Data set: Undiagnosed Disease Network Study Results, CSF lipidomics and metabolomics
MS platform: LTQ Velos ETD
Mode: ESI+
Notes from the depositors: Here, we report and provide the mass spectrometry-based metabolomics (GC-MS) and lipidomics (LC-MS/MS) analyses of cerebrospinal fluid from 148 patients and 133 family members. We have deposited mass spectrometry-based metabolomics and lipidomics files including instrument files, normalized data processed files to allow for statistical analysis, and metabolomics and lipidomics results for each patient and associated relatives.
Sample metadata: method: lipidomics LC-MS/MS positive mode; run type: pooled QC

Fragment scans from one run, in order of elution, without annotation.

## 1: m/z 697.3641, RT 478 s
184.1789	16
568.9304	11
637.2601	999
638.3008	122
639.4427	10
641.0552	17
653.2123	13
659.3657	434
660.3161	123
665.1155	15
668.5024	13
679.5469	46
688.2014	99
688.8757	45
697.3703	79

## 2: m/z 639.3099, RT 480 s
337.0235	25
338.0263	36
339.0289	23
393.0861	40
394.0897	81
395.0915	68
470.1210	16
471.1237	25
525.1720	27
526.1832	140
527.1862	309
581.2459	13
582.2456	240
583.2485	999
639.3116	139

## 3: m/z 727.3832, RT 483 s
181.0257	25
184.0733	43
245.0935	13
283.1101	25
313.1191	63
314.1277	10
339.1714	12
369.1824	389
370.1861	57
383.1953	10
557.2060	208
558.2076	52
613.2685	789
614.2725	204
615.2876	18
659.2874	20
660.2806	11
669.3310	999
670.3356	301
671.3423	28
727.3858	44

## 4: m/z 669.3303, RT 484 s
147.1174	12
175.0163	17
181.0267	247
182.0303	13
189.0319	41
227.0479	40
231.0790	18
239.0479	16
241.0634	19
245.0947	102
246.0982	13
257.0583	20
283.1106	149
284.1140	22
295.1105	17
297.1264	20
313.1211	353
314.1247	56
327.1369	17
339.1735	35
353.1892	31
369.1837	999
370.1873	218
371.1907	17
383.1995	38
501.1458	40
502.1493	11
557.2090	482
558.2117	151
559.2139	20
613.2716	757
614.2748	277
615.2792	36
669.3342	333

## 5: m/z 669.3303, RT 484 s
314.0677	12
370.2457	187
371.8771	23
558.4426	490
560.5541	29
613.1785	628
613.9005	999

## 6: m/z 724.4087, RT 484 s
109.8999	84
155.1818	88
184.0733	999
245.9252	108
253.7135	92
525.1624	186
559.1595	89
610.4276	110

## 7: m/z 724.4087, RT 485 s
184.1259	195
365.6881	82
453.2830	68
464.4346	66
468.2943	77
504.1349	136
518.2217	319
519.2405	121
536.4052	65
605.7334	97
625.0129	72
638.3046	105
639.5186	152
646.6331	68
651.4384	75
656.3773	94
659.3544	89
660.4584	83
663.4705	109
664.5396	257
665.4583	448
666.4213	218
667.2772	223
669.3212	135
675.3960	498
678.8741	72
680.7890	79
682.5049	93
688.4283	301
689.3727	92
690.5452	274
692.5071	152
705.5809	285
706.5051	999
707.4725	495
715.8122	188

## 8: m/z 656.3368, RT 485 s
269.1442	21
369.3133	17
370.3477	43
371.2478	30
411.3752	15
439.4100	53
508.5271	12
532.4964	12
543.3597	13
544.2737	30
571.3623	59
581.9125	16
583.2161	34
596.3022	46
597.3632	47
598.2952	48
599.3192	191
600.2649	833
612.5106	13
620.6361	11
637.8214	23
638.5115	58
639.3358	999
640.3984	22

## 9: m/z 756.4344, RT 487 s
160.9934	62
272.0879	60
301.8431	46
352.4194	51
369.1830	372
517.1876	80
557.2059	223
562.4316	63
613.2692	777
640.8906	52
648.8479	52
669.3320	999

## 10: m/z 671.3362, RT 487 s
175.0157	15
181.0260	217
182.0294	56
183.0301	26
189.0308	29
227.0470	29
228.0498	18
241.0626	14
245.0938	71
246.0972	43
247.0991	15
283.1093	80
284.1126	86
285.1154	29
313.1198	215
314.1235	212
315.1257	90
328.1383	12
339.1731	16
340.1763	20
354.1910	20
369.1825	555
370.1858	799
371.1883	428
383.1976	15
384.2007	25
385.2050	18
502.1478	26
503.1489	27
557.2065	108
558.2097	459
559.2119	448
613.2668	71
614.2722	695
615.2753	999
671.3385	571

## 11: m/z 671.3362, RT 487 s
369.2596	57
370.2348	71
557.4002	33
558.2687	77
559.2124	23
613.7161	309
614.3418	999
615.0558	260

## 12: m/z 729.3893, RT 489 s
669.3472	177
670.3356	999
671.3246	215

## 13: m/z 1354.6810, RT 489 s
557.1618	246
613.3598	27
669.4705	999
691.4677	161
694.9467	93
830.7661	43
834.4695	35
1272.9847	233
1279.0217	128
1291.4309	139
1294.0103	33
1295.1107	66
1296.9988	42

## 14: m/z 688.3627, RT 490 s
184.2222	34
370.0278	19
371.2144	17
386.0808	53
387.1228	137
388.0905	86
401.1609	45
402.1938	34
403.2730	33
417.1232	12
525.6251	13
538.3185	18
563.5416	11
615.4283	39
629.4295	25
645.6133	67
650.1349	17
651.5527	16
658.2086	25
670.5112	48
671.3120	999

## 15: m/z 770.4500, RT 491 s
669.3210	999
670.4775	24
671.3470	28
727.4358	12

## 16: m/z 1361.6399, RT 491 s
691.3191	571
692.3157	999
693.3065	601

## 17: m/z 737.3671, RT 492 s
181.0259	74
227.0464	12
245.0936	41
283.1092	62
313.1199	159
339.1720	21
353.1878	14
369.1824	707
383.1977	19
501.1443	24
557.2062	386
613.2686	999
669.3311	739

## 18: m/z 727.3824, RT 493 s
196.8380	47
313.1214	90
369.1817	292
407.1158	48
469.8263	56
557.2022	111
568.1674	44
613.2671	768
669.3311	999
677.0834	53

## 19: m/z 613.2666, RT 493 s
147.1172	12
175.0159	27
181.0264	281
182.0300	12
189.0315	81
227.0474	69
231.0787	21
239.0475	27
241.0630	32
245.0943	108
246.0974	10
257.0579	36
283.1100	201
284.1134	28
295.1101	18
297.1258	59
313.1205	827
314.1241	124
327.1364	64
339.1729	27
369.1832	999
370.1866	191
501.1450	106
502.1484	25
557.2079	845
558.2105	240
613.2704	586

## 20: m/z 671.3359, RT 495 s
175.0146	16
181.0259	252
182.0293	60
183.0305	20
189.0310	37
227.0475	24
228.0496	18
231.0783	17
245.0938	75
246.0969	49
283.1092	102
284.1126	104
285.1153	28
295.1107	17
298.1282	18
313.1198	265
314.1235	244
315.1255	95
339.1721	16
340.1750	26
354.1893	20
369.1824	653
370.1857	917
371.1882	451
383.1978	24
384.2016	27
385.2028	14
502.1467	45
503.1524	17
557.2069	131
558.2095	515
559.2116	428
613.2671	107
614.2720	920
615.2755	999
671.3385	570

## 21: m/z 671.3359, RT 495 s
369.2241	40
370.1980	60
371.2176	18
557.2488	17
558.2442	65
559.2252	37
613.6711	201
614.4330	999
615.2701	527

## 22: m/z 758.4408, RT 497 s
503.1081	11
669.3353	228
670.3118	999
671.3121	371
698.4760	22
699.4109	18
714.5049	12
715.4938	43
740.6871	11
741.6490	20

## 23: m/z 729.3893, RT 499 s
669.3549	136
670.3550	999
671.3619	448

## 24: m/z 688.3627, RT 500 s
133.0864	69
184.0732	999
228.2688	46
235.9146	45
378.8875	53
504.2797	40
505.3491	179
537.6865	46
629.3392	277
669.9805	45

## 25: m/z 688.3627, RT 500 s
184.0895	44
469.0840	12
471.1182	13
564.4594	11
587.4270	11
603.2936	12
628.7526	61
629.4535	221
630.4528	20
645.4993	47
653.4739	28
669.1237	12
670.5703	91
671.3742	999
678.7866	13
680.1188	11

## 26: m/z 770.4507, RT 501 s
184.1367	40
496.2687	24
505.8731	33
524.5932	27
548.3525	19
552.1789	68
610.4473	89
641.7227	17
645.3060	17
654.2753	24
659.1859	17
669.3378	999
671.3729	75
672.6492	19
685.2593	57
686.4847	24
693.5130	25
695.3378	49
698.6042	32
702.3660	24
710.3097	140
711.4180	87
712.3909	122
713.4931	83
723.7808	41
727.6223	119
732.8904	18
734.3013	103
735.4087	43
738.4883	219
745.7073	22
751.9357	55
752.6683	32
753.3702	31
754.7491	36
758.7310	22

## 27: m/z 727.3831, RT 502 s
152.8784	52
167.1625	66
269.3142	55
291.3083	59
337.9417	61
369.1820	346
457.1478	63
554.8163	55
557.2036	117
558.1904	95
613.2673	801
653.1458	66
669.3298	999

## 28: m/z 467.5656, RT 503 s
120.1054	180
121.0917	231
167.1175	999
168.0241	37

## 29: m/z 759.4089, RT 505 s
184.0730	22
189.0310	43
241.0623	117
242.0647	25
245.0934	219
246.0965	44
297.1241	12
301.1565	34
345.1483	14
371.1967	33
401.2084	999
402.2116	474
645.2800	11
646.3098	16
701.3582	81
702.3589	108

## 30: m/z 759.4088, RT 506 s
184.0746	10
189.0307	27
241.0621	90
245.0936	153
297.1269	12
301.1552	31
315.1386	13
345.1419	14
371.1989	39
401.2083	999
701.3558	136

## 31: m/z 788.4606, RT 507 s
104.0513	18
110.0482	15
121.8390	15
140.0000	19
143.9512	21
173.8789	16
184.0745	26
189.0314	48
228.7534	18
241.0625	125
245.0940	215
301.1568	34
371.2000	30
401.2085	999
409.0227	16
413.1514	19
486.0795	20
609.8514	19
628.3952	17
701.3621	70

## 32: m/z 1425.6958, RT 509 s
723.3824	645
724.3927	999
725.3951	681

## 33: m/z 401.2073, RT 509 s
189.0094	311
241.0825	60
245.0761	999
301.1270	42
345.1424	55

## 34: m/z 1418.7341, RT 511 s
717.5762	48
1103.6931	480
1137.0021	206
1212.7207	999
1315.0662	89
1333.5935	245
1346.7941	512
1368.6948	93

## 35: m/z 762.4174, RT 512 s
701.6385	15
702.6291	191
703.4385	999
704.3876	185

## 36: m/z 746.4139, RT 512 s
184.0736	11
189.0310	46
241.0624	121
245.0937	198
297.1252	11
301.1562	28
315.1357	15
345.1461	17
371.1978	38
401.2086	999
402.2113	24
645.2957	11
701.3583	96

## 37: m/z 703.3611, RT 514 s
101.0597	23
189.0311	199
190.0346	63
191.0358	12
241.0625	257
242.0660	144
243.0671	25
245.0938	432
246.0970	260
247.0988	52
297.1232	13
298.1278	14
301.1563	28
302.1602	23
315.1375	10
316.1392	14
345.1458	13
346.1499	18
371.1980	18
372.2013	17
401.2088	697
402.2121	999
403.2148	363
703.3643	15

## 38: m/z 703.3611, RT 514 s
189.0484	29
241.0497	29
242.0654	17
245.1046	41
246.0946	20
371.1996	22
372.1854	34
401.3551	816
402.2286	999
403.1401	246
645.3104	12
646.3072	80
647.3091	34

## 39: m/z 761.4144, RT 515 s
101.0509	34
157.9142	34
181.7933	31
184.0738	46
189.0305	58
211.1236	27
241.0616	124
242.0651	65
245.0935	240
246.0959	106
329.0789	33
329.1329	36
401.2081	770
402.2118	999
403.2155	193
611.7483	32
702.3608	207
703.3592	57
757.2414	37

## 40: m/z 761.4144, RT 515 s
701.5228	133
702.3918	999
703.3404	315
